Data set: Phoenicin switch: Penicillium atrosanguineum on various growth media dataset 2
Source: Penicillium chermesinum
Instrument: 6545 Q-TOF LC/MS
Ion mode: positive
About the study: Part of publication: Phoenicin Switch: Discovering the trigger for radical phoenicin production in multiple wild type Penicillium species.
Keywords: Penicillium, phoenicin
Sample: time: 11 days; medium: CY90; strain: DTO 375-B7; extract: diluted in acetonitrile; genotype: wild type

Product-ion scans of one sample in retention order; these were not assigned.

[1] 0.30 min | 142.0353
66.020 684 | 68.983 999 | 96.032 46 | 110.009 469 | 111.010 152

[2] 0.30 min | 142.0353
57.020 119 | 66.019 327 | 68.983 999 | 69.983 45 | 110.059 123

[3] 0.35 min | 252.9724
78.957 875 | 81.046 612 | 148.962 873 | 162.978 231 | 252.972 999

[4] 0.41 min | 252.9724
118.988 388 | 164.211 999 | 195.111 521 | 207.115 405

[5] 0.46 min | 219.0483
123.003 199 | 140.002 227 | 163.039 44 | 173.130 66 | 219.049 999

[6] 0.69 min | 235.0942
109.541 338 | 162.092 87 | 207.014 338 | 235.095 999

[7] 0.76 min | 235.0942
75.027 29 | 137.028 27 | 152.902 27 | 157.058 59 | 162.029 68 | 167.092 104 | 217.103 49 | 235.093 999

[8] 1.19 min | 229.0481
96.997 42 | 201.050 169 | 229.047 999

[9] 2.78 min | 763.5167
59.060 532 | 60.044 172 | 101.071 999
